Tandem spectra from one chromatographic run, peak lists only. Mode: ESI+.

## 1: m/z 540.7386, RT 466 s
117.0912	100
173.1546	88
175.1327	88
233.1733	62
115.1116	55
231.1948	36
291.2153	30
349.2602	16
81.0297	15
118.0966	15
234.1744	14
174.1549	12
429.2810	12
137.1055	11
243.1756	11
350.2651	11
99.0829	10
309.2281	10
176.1355	10
166.1301	10
255.1590	10
232.1990	8
251.1864	8
204.1469	8
214.1541	8
87.0438	8
101.0969	8
272.1955	8

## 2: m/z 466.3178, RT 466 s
466.3203	100
115.1109	15
173.1557	15
249.2086	11
215.1308	11
301.7189	11
137.1291	9
335.2974	9
191.1622	9
243.1687	9
93.0697	8
255.1540	8
117.0838	8
231.2052	8
371.2415	8
459.1069	8
81.0205	7
329.2569	7
428.3949	7
302.2000	7
304.1418	7
339.2179	7
397.1847	7
239.1514	7
153.0929	7
445.3054	7
383.3128	6
387.2696	6

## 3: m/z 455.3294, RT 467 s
115.1122	100
117.0903	88
175.1310	81
173.1537	54
231.1962	40
233.1776	37
292.2165	26
174.1594	25
234.1800	23
116.1132	20
117.0623	20
176.1385	18
349.3014	18
441.7492	18
191.1237	17
313.2141	17
378.3237	17
115.0749	16
158.1232	15
291.2193	15
309.2273	15
388.2617	15
175.1672	14
427.3088	14
445.3352	14
231.2233	14
289.2453	14
347.2870	14

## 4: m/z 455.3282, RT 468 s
115.1140	100
117.0912	75
173.1543	64
175.1337	59
233.1816	33
189.0073	25
216.0904	24
347.2803	24
101.1015	23
135.1034	23
371.2539	22
87.0459	22
118.0926	22
291.2111	22
261.1283	21
349.2650	21
445.3152	21
452.8144	21
81.0350	20
455.3266	20
313.1989	20
427.2920	20
231.1573	18
301.2528	18
367.2969	18
119.0924	17
177.0732	17
373.7715	17

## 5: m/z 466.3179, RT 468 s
466.3174	100
434.6716	15
116.1164	15
115.0758	13
177.1235	13
175.1360	12
215.1313	12
348.2831	12
115.1141	11
157.0137	11
162.0949	11
211.1337	11
105.0684	11
175.1571	11
274.1626	11
325.2300	10
387.2391	10
173.1546	10
403.3773	10
289.3442	9
174.1622	9

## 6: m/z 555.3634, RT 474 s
174.0770	100
117.0908	75
173.1552	63
247.0442	56
305.0846	52
553.3998	49
194.7896	44
207.0181	42
262.0754	42
553.6892	42
115.1144	39
175.0681	38
182.0850	38
455.2844	36
484.2435	35
101.0936	34
118.0905	33
209.0314	33
231.7998	33
263.1307	33
261.1297	32
286.1082	32
533.3361	30
543.8179	29
552.3798	29
537.5573	28
99.0794	27
250.0779	27

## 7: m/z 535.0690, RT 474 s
117.0918	100
115.1130	62
233.1763	58
175.1337	57
173.1545	42
234.1790	20
115.0759	20
81.0325	18
116.1144	15
176.1351	14
289.2358	12
349.2596	12
231.1942	12
291.2161	11
115.0455	10
204.1584	10
249.2072	10
273.1844	10
522.4100	10
101.0996	10
157.1200	10
179.1117	9
229.9026	9
478.3323	9
116.8537	9
174.1571	9
99.0833	9
186.1232	9

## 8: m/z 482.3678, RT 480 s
175.1324	100
173.1527	92
117.0915	79
115.1119	78
231.1951	64
307.2445	45
233.1752	35
349.2708	34
176.1374	32
99.0788	30
116.1145	28
292.2192	27
185.1387	25
115.0774	25
174.1571	23
291.2233	23
371.2393	20
311.2201	20
366.2845	19
289.1972	18
425.3532	18
331.2104	16
369.2519	16
134.0793	16
135.1037	16
234.1803	16
348.2592	15
159.1387	15

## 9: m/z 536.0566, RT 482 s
175.1331	100
117.0911	87
233.1737	67
173.1542	65
115.1132	41
291.2161	35
115.0733	24
349.2606	23
81.0305	22
159.1374	20
117.0730	17
178.1532	16
523.3929	15
99.0834	15
197.1115	15
292.2148	14
157.1334	13
102.0906	13
116.0799	13
251.1822	13
118.0974	13
309.2245	12
233.1415	11
367.2701	11
231.1692	11
215.1458	11
189.1496	10
244.1639	10

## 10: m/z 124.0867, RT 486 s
124.0877	100
96.0676	18

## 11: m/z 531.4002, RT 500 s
117.0915	100
115.1122	57
175.1357	50
173.1543	49
291.2123	42
101.0961	36
233.1742	35
173.1122	22
292.2220	22
176.1367	19
349.2524	19
291.1792	18
407.3052	17
115.0757	17
118.0956	17
157.1207	17
75.0423	14
191.1375	14
235.1818	14
265.1821	13
283.0872	13
193.1473	13
253.9944	13
309.2267	13
117.0516	12
408.3134	12
117.0128	12
215.1630	12

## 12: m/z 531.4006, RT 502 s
117.0905	100
173.1530	93
115.1119	59
175.1320	54
233.1734	31
291.2174	30
101.0967	23
115.0755	22
157.1246	20
176.1293	20
163.1127	18
234.1805	17
365.1920	16
97.1027	15
118.0941	15
349.2589	15
117.1197	14
225.0152	14
100.0866	14
232.1659	13
292.2061	13
311.2292	13
116.1139	12
134.0887	12
159.1390	12
173.1147	12
135.0960	11
174.1118	11

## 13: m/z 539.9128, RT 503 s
173.1526	100
117.0912	59
115.1120	49
233.1739	37
175.1304	24
231.1924	23
214.1560	23
234.1780	14
289.2411	13
185.1336	13
101.0972	12
347.2720	11
174.1577	11
291.2190	11
445.3053	11
115.0520	10
81.0314	10
307.2429	10
298.7340	9
371.2430	9
429.2770	9
309.2346	8
365.2923	8
243.1935	8
173.2195	8
176.1381	8
425.3122	7
537.6073	7

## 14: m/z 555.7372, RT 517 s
117.0907	100
175.1319	52
173.1533	35
233.1740	35
115.1122	29
291.2162	14
176.1370	12
174.1544	12
115.0752	9
157.1232	8
231.1964	8
135.1024	7
118.0942	7
407.2946	7
185.1326	6
99.0800	6
81.0328	6
234.1773	6
289.2375	5
159.1375	5
349.2568	5
116.1182	4
204.1551	4
173.1206	4
487.3202	4
195.1472	4
177.1379	4
251.1816	3

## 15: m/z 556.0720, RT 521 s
117.0919	100
175.1331	57
233.1757	46
115.1128	36
173.1540	34
291.2169	24
231.1961	14
101.0965	12
99.0809	10
234.1796	10
176.1343	9
118.0933	8
349.2596	8
115.0727	7
135.1030	6
425.3132	5
81.0317	5
407.2984	5
157.1233	5
233.2363	5
289.2024	4
369.2622	4
302.2150	4
487.3272	4
251.1835	4
465.3513	4
309.2248	4
429.2929	4

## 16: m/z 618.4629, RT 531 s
175.1319	100
117.0894	92
173.1528	73
115.1121	58
233.1749	31
118.0926	21
291.2182	20
115.0733	18
349.2577	16
231.1976	16
251.1855	16
289.1905	13
101.0930	13
176.1355	12
407.2953	12
173.1170	12
215.1702	11
483.3626	11
465.3421	10
97.0614	9
114.1075	9
231.1791	9
234.1769	9
119.0965	9
116.1139	9
173.2098	9
447.2906	9
157.1153	8

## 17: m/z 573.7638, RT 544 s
117.0913	100
175.1315	91
233.1734	76
115.1118	38
173.1518	36
234.1772	20
291.2178	16
115.0737	15
101.0968	15
159.1381	15
176.1362	14
174.1569	14
135.0997	12
81.0293	12
231.1956	12
407.2962	12
191.1647	10
99.0838	9
118.0965	9
466.3360	7
255.1624	7
309.2253	7
308.2431	7
251.1849	7
387.2693	7
408.2942	6
389.2431	6
157.1196	6

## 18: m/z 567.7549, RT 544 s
117.0903	100
175.1343	66
233.1733	35
115.1102	33
118.0959	18
115.0736	16
173.1539	16
231.1943	15
135.0930	14
77.0602	14
99.0800	14
176.1378	14
291.2129	14
234.1767	13
233.1496	13
274.2113	13
101.0972	12
307.2474	12
565.5447	12
565.4216	12
251.1835	11
407.3176	11
465.3576	11
173.0911	11
309.2228	11
351.2616	11
365.2606	11
368.2735	11

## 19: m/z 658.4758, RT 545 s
115.1109	100
173.1529	66
233.1750	46
175.1330	36
117.0918	32
174.1574	28
115.0760	27
234.1749	27
429.2832	25
561.3928	25
447.2829	21
503.3481	20
427.2936	19
232.1859	18
269.7120	18
617.5029	18
118.0944	18
231.1956	17
291.1789	17
101.0932	16
175.0749	16
185.1255	16
214.1504	16
652.7722	16
604.4291	15
231.1536	15
291.2435	15
311.2503	15

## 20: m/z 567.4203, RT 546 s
175.1344	100
117.0914	99
233.1760	51
234.1784	35
99.0810	30
137.1080	27
173.1512	21
249.2022	21
310.3059	20
231.1960	19
115.0712	18
233.1289	18
350.2634	18
565.3696	18
101.0983	17
176.1386	17
215.1774	17
159.1340	17
174.1533	17
310.3340	16
175.1063	16
262.2228	16
561.3518	16
215.1453	14
231.1596	14
349.2547	14
115.1076	14
135.1053	13

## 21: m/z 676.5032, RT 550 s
173.1521	100
115.1117	90
291.2181	89
233.1732	87
175.1341	56
117.0912	53
231.1978	48
174.1594	46
115.0762	38
89.9720	26
234.1772	25
189.1438	24
519.5536	24
350.2610	23
175.1646	22
368.2737	22
603.3869	21
174.1401	20
427.3073	20
485.3513	20
192.1712	19
289.2520	19
339.1005	19
235.1988	18
273.2032	18
309.2265	18
349.2529	18
176.1358	17

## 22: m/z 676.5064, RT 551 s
173.1541	100
117.0909	68
115.1122	50
291.2189	44
175.1338	43
233.1729	40
231.1938	29
176.1375	28
657.4874	22
233.2536	19
114.8855	17
407.3148	16
248.1973	16
191.1622	15
251.1868	15
634.0974	15
173.1095	15
174.1571	15
135.1077	14
255.1190	14
293.2334	14
142.9164	13
309.2370	13
425.3254	13
642.3331	13
234.1792	12
292.2198	12
483.7907	12

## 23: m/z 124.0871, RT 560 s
124.0869	100
84.0727	12

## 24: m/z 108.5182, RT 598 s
89.0030	100
97.0106	100
101.0112	98
106.0229	80
100.0149	74
88.0051	70
107.0163	70
98.0114	65
98.9619	61
99.9531	61
90.9436	54
89.9493	50
79.0465	46
89.9644	35

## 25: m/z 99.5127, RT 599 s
79.0111	100
88.0234	78
88.0052	76
97.0086	71
89.0018	69
97.0296	67
74.9508	62
90.9406	58
89.0262	53
96.9576	49

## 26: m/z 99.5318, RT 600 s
88.0217	100
79.0182	79
92.9506	49
75.0094	42
88.0000	41
98.0067	38
97.0291	36
87.9845	35
87.0029	33
97.9504	31
97.0053	29
95.9094	10

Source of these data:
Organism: Homo sapiens
Mass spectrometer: maXis
Material: skin swab, chest
Time: Week 8
Clinical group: healthy
Method: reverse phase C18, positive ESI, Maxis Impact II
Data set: Lululemon clothes study
Accession: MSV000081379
